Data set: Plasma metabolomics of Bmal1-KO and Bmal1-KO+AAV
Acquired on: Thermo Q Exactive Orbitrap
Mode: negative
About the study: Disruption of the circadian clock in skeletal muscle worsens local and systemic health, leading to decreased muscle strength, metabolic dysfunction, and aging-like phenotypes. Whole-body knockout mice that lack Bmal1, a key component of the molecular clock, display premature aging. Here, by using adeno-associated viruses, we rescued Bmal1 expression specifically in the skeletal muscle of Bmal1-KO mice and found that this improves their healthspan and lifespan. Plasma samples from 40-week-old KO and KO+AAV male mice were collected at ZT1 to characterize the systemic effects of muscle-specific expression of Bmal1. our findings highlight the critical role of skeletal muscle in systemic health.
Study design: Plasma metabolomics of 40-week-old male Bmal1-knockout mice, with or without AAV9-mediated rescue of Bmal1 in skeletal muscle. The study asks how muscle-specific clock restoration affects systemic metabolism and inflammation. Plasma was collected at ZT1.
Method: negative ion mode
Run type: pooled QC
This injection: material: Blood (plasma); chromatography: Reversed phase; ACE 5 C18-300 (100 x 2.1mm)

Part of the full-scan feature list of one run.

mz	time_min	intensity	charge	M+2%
361.984	0.77	4.7e4	-	-
328.899	0.77	4.4e4	-	-
312.928	0.77	3.4e4	-	-
398.049	0.77	3.2e4	-	-
166.855	0.77	3.0e4	-	-
242.915	0.77	2.9e4	-	-
353.857	0.77	2.7e4	-	-
413.013	0.77	2.6e4	-	-
144.869	0.77	1.4e5	-	-
290.946	0.77	1.3e5	-	-
407.004	0.77	1.2e5	-	-
315.884	0.77	1.0e5	-	-
217.048	0.77	9.1e4	-	-
162.033	0.77	4.9e4	-	-
326.952	0.77	4.7e4	-	-
74.024	0.77	4.7e4	-	-
243.755	0.77	4.0e4	-	-
172.035	0.77	3.3e4	-	-
391.994	0.77	3.0e4	-	-
132.995	0.77	1.1e5	-	-
324.949	0.77	1.1e5	-	-
160.036	0.77	1.1e5	-	-
202.802	0.77	8.7e4	-	-
258.959	0.77	7.1e4	-	-
403.994	0.77	6.6e4	-	-
216.019	0.77	6.4e4	-	-
317.881	0.77	5.9e4	-	-
388.021	0.77	4.6e4	-	-
742.699	0.77	4.2e4	-	-
174.964	0.77	3.1e4	-	-
150.887	0.78	1.7e5	-	-
165.837	0.78	8.4e4	-	-
154.881	0.78	6.3e4	-	-
72.992	0.78	6.2e4	-	-
241.757	0.78	5.9e4	-	-
308.976	0.78	4.8e4	-	-
158.892	0.78	4.5e4	-	-
334.954	0.78	4.2e4	-	-
293.942	0.78	3.4e4	-	-
239.760	0.78	3.2e4	-	-
132.886	0.78	3.1e4	-	-
428.987	0.78	3.0e4	-	-
177.019	0.78	1.8e4	-	-
275.913	0.78	1.1e5	-	-
192.898	0.78	7.6e4	-	-
110.899	0.78	7.5e4	-	-
340.923	0.78	7.2e4	-	-
148.863	0.78	6.4e4	-	-
235.917	0.78	6.3e4	-	-
323.084	0.78	4.7e4	-	-
201.005	0.78	4.4e4	-	-
131.998	0.78	4.3e4	-	-
455.100	0.78	4.2e4	-	-
744.698	0.78	3.9e4	-	-
176.928	0.78	3.8e4	-	-
78.918	0.78	3.2e4	-	-
370.956	0.78	2.7e4	-	-
190.999	0.78	1.8e5	-	-
152.884	0.78	1.8e5	-	-
174.986	0.78	1.5e5	-	-
218.031	0.78	1.4e5	-	-
190.002	0.78	1.3e5	-	-
146.867	0.78	1.3e5	-	-
262.038	0.78	8.5e4	-	-
177.002	0.78	7.8e4	-	-
219.027	0.78	7.4e4	-	-
217.996	0.78	6.7e4	-	-
148.990	0.78	5.8e4	-	-
263.034	0.78	5.7e4	-	-
277.911	0.78	5.1e4	-	-
282.965	0.78	5.0e4	-	-
246.009	0.78	4.5e4	-	-
312.970	0.78	4.5e4	-	-
236.853	0.78	4.1e4	-	-
235.004	0.78	4.1e4	-	-
218.939	0.78	3.5e4	-	-
192.871	0.78	3.4e4	-	-
507.113	0.78	3.2e4	-	-
176.886	0.78	3.0e4	-	-
210.842	0.78	3.0e4	-	-
523.088	0.78	2.9e4	-	-
171.847	0.78	2.9e4	-	-
334.979	0.78	2.9e4	-	-
121.012	0.78	2.8e4	-	-
198.096	0.78	2.8e4	-	-
182.872	0.78	2.5e4	-	-
197.517	0.78	2.1e4	-	-
166.833	0.79	1.4e5	-	-
285.942	0.79	1.3e5	1	-
368.038	0.79	1.1e5	-	-
105.017	0.79	1.1e5	-	-
248.978	0.79	1.0e5	-	-
197.028	0.79	9.7e4	-	-
260.026	0.79	8.9e4	-	-
384.013	0.79	8.1e4	-	-
341.054	0.79	7.9e4	-	-
138.921	0.79	7.2e4	-	-
280.099	0.79	6.8e4	-	-
176.837	0.79	6.5e4	-	-
154.928	0.79	5.7e4	-	-
